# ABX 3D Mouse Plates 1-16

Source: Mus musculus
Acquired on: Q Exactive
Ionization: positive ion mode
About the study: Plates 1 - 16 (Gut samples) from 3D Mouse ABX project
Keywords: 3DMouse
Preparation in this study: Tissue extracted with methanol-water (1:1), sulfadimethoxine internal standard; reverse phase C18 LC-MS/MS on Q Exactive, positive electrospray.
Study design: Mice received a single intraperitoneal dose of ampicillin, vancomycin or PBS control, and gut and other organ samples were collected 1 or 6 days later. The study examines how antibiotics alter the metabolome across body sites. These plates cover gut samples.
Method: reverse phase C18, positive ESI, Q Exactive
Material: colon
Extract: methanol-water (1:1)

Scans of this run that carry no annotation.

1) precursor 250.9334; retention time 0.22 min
#m/z|Relative intensity (%)
194.9443|19
217.0680|18
221.9314|23
222.0524|92
222.0759|17
223.0490|100
228.9958|20
232.9231|27
240.0630|66
241.0602|90
250.9323|21

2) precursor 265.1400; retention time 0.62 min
#m/z|Relative intensity (%)
52.9737|8
91.0040|10
95.0856|14
105.0335|12
164.8743|11
191.0611|16
226.8949|13
232.0889|18
234.1024|100
261.1139|23
263.1304|76

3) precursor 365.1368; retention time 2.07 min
#m/z|Relative intensity (%)
70.0655|15
129.1021|7
268.2926|7
275.0918|6
365.1366|100

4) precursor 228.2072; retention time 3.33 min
#m/z|Relative intensity (%)
67.0546|88
84.9599|100
109.1014|95
116.9778|45
155.1068|43
173.1180|56
209.0692|48

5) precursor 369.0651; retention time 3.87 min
#m/z|Relative intensity (%)
155.1877|6
180.8519|7
190.0722|6
223.0273|10
225.1539|7
227.8475|7
254.9002|7
351.0572|11
369.0638|100

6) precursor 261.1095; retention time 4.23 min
#m/z|Relative intensity (%)
72.0486|4
81.9227|4
84.9599|16
194.1718|4
261.1097|100

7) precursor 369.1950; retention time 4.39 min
#m/z|Relative intensity (%)
96.0753|4
213.0800|4
229.0746|47
243.0925|4
247.0846|19
251.0950|15
269.1057|33
270.0052|3
287.1170|5
333.1728|26
333.9815|3
336.2268|4
351.1844|26
369.1947|100

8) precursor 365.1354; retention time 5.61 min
#m/z|Relative intensity (%)
81.0703|7
104.1067|7
138.0547|15
161.8373|6
165.0082|7
168.0654|6
301.1438|10
365.1363|100

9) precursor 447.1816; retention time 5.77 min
#m/z|Relative intensity (%)
136.9311|8
154.9417|24
172.9524|50
190.9626|13
192.9574|4
210.9680|29
212.9840|2
228.9786|30
246.9893|4
293.1787|7
311.1891|14
373.1451|3
391.1544|5
411.1963|3
429.1687|14
447.1821|100

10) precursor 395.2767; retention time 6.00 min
#m/z|Relative intensity (%)
69.9592|1
81.0694|1
89.0413|1
123.1171|2
166.2054|1
335.8640|1
395.2769|100

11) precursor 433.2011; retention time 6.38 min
#m/z|Relative intensity (%)
136.9310|15
154.9419|40
172.9524|97
190.9628|37
192.9575|8
210.9678|19
211.9749|7
212.9834|4
228.9786|4
377.1742|3
415.1909|16
433.2033|100

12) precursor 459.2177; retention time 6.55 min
#m/z|Relative intensity (%)
136.9310|14
154.9418|41
172.9524|100
190.9628|32
210.9686|12
212.9837|6
228.9782|9
441.2078|38
459.2184|98

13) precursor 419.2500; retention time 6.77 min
#m/z|Relative intensity (%)
57.0341|4
63.9457|4
81.0700|5
98.9842|30
144.0161|4
155.0105|89
182.1265|5
183.0417|100
312.9665|5

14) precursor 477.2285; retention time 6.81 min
#m/z|Relative intensity (%)
85.0284|4
136.9311|13
154.9417|44
172.9524|91
190.9629|25
192.9574|5
210.9680|42
228.9786|51
246.9893|7
341.2377|8
403.1923|3
421.2031|10
459.2182|10
477.2292|100

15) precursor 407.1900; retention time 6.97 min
#m/z|Relative intensity (%)
90.9475|3
112.9996|4
155.0103|4
169.0263|8
278.0963|3
329.1208|8
331.1350|14
333.1510|100
334.1549|12
407.1881|9

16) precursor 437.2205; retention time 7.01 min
#m/z|Relative intensity (%)
317.1790|100
318.1817|10
335.1892|22
391.2162|5

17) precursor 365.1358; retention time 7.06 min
#m/z|Relative intensity (%)
66.0402|5
91.0533|6
99.9906|5
100.0985|6
126.0553|8
138.0550|9
144.0658|10
186.0762|11
214.9190|7
215.7534|7
250.8782|6
365.1367|100

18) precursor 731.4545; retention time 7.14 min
#m/z|Relative intensity (%)
86.0966|8
184.0736|30
293.1785|31
311.1892|100
312.1923|10
329.2008|13
367.2159|40
403.1913|9

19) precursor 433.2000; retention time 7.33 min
#m/z|Relative intensity (%)
72.9374|6
90.9479|7
112.9999|8
146.9893|6
165.0001|14
166.9792|6
168.9951|7
169.0264|9
175.0206|7
179.0157|7
189.0364|3
192.9954|6
203.0514|3
209.0260|7
211.0059|5
213.0369|6
215.0526|7
227.0535|3
357.1507|12
359.1672|100
360.1689|16
415.1950|9

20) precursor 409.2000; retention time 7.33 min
#m/z|Relative intensity (%)
169.0262|4
237.0573|4
255.0668|4
283.1150|4
331.1357|9
333.1513|24
335.1670|100
336.1701|11
409.2041|5

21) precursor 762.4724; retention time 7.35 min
#m/z|Relative intensity (%)
86.0967|4
184.0735|18
185.0770|3
256.0762|4
267.0680|3
333.1508|4
334.1586|26
335.1669|100
336.1700|10
337.2734|8
378.1856|4

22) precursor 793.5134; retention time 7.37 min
#m/z|Relative intensity (%)
184.0740|5
319.1947|93
320.1996|6
337.2052|100
338.2084|8
393.2322|42
394.2354|3
439.2376|6

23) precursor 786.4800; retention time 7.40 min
#m/z|Relative intensity (%)
86.0967|10
125.0000|3
184.0735|100
185.0768|9
319.1939|17
320.1978|8
335.1673|10
337.2050|17
338.2084|7
359.1673|14
393.2325|4

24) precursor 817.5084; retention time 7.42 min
#m/z|Relative intensity (%)
86.0964|22
182.1171|6
184.0737|9
275.8590|7
319.1935|10
325.2106|11
337.2063|13
343.1953|100
417.2333|13
545.3089|7
589.2612|7
627.7585|7

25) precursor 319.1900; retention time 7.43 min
#m/z|Relative intensity (%)
56.9654|14
93.0699|2
135.1165|2
141.8862|2
319.1947|100

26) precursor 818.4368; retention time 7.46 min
#m/z|Relative intensity (%)
51.0384|4
62.9821|14
86.0966|9
88.9926|5
88.9976|30
116.9932|6
184.0732|7
192.0079|6
242.9959|6
268.1832|6
325.2115|100
407.1954|6

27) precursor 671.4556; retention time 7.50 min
#m/z|Relative intensity (%)
317.1790|100
318.1804|8
319.1945|27
335.1898|22
337.2046|27
393.2327|5

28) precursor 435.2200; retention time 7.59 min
#m/z|Relative intensity (%)
90.9477|4
112.9997|7
169.0264|10
265.0886|4
311.1440|3
357.1519|5
359.1674|13
360.1838|4
361.1830|100
362.1860|15
435.2204|5

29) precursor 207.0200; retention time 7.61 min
#m/z|Relative intensity (%)
113.9637|4
115.9642|100
116.9720|5
133.9749|36
156.9915|4
165.1138|5
165.9917|5
184.0015|11

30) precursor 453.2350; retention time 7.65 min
#m/z|Relative intensity (%)
62.9794|5
62.9822|41
124.9378|26
156.9639|30
196.9953|11
421.2099|93
453.2352|100

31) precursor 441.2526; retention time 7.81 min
#m/z|Relative intensity (%)
321.2102|48
322.2156|5
339.2213|100
340.2243|10
357.2324|6
395.2453|10

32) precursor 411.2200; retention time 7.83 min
#m/z|Relative intensity (%)
57.0340|5
57.0703|4
69.0702|6
71.0859|4
75.0444|4
81.0702|5
83.0856|5
90.9479|3
97.1014|4
112.9999|36
146.9742|12
165.0365|4
169.0263|28
170.0295|7
171.0308|3
179.0519|4
237.0571|5
255.0674|4
257.0847|5
331.1359|3
333.1519|11
335.1668|57
336.1696|7
337.1826|100
338.1858|11
353.1776|9
355.1937|100
356.1970|11
378.2101|4
411.2207|9

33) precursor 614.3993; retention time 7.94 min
#m/z|Relative intensity (%)
55.9348|8
72.9374|7
93.9174|6
108.9587|5
151.9767|8
155.9497|5
161.1299|6
184.0737|6
229.0671|7
277.0874|9
278.0954|11
332.1418|8
333.1487|6
334.1597|100
335.1639|13
410.4898|6
462.7073|6
510.1396|6

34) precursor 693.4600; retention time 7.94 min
#m/z|Relative intensity (%)
139.0817|6
142.9998|6
170.9956|10
174.9903|8
181.0524|7
184.0736|25
189.0064|43
203.0232|8
212.9835|7
216.1609|7
225.0427|25
335.1494|9
337.1671|100
387.2701|7
450.6817|6
476.8858|8
506.4666|8
540.0051|7

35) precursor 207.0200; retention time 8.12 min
#m/z|Relative intensity (%)
115.9642|100
116.9722|6
133.9747|36
148.0871|3
156.9909|4
165.1137|5
165.9909|6
184.0016|11

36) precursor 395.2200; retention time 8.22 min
#m/z|Relative intensity (%)
116.9721|40
116.9845|27
131.0003|22
140.0005|7
143.0003|13
145.0160|27
153.0208|8
157.0158|16
158.9953|38
159.0318|6
167.0368|12
169.0524|6
170.9951|18
171.0317|8
173.0109|60
174.9901|79
177.0058|46
181.0521|17
185.0108|22
185.0473|6
187.0266|22
189.0058|91
191.0215|21
195.0678|14
199.0262|21
201.0422|6
203.0213|28
209.0837|14
213.0422|10
217.0370|7
227.0576|6
313.1671|38
331.1780|100
332.1822|8
349.1890|49
367.1979|10

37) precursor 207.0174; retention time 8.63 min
#m/z|Relative intensity (%)
113.9637|3
115.9641|100
116.9720|6
133.9747|33
156.9911|5
165.1136|6
165.9911|7
184.0016|10

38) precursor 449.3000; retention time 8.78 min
#m/z|Relative intensity (%)
53.0461|4
96.1124|5
98.9841|29
99.8926|5
99.8993|5
155.0105|73
183.0418|100
184.0735|8
209.0839|5
350.7080|4

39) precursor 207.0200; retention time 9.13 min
#m/z|Relative intensity (%)
113.9637|4
115.9641|100
116.9722|6
133.9747|36
148.0868|3
156.9907|3
165.1139|6
165.9908|7
184.0018|11

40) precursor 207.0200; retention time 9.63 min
#m/z|Relative intensity (%)
115.9642|100
116.9719|5
133.9747|32
165.1136|4
165.9913|5
184.0016|10

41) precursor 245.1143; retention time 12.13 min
#m/z|Relative intensity (%)
57.0704|13
59.9907|6
116.0529|26
172.1154|13
178.8929|15
189.0514|6
195.8953|4
204.0878|10
206.8879|75
207.8871|14
224.8985|100
225.8974|12
234.8822|13
245.1142|65
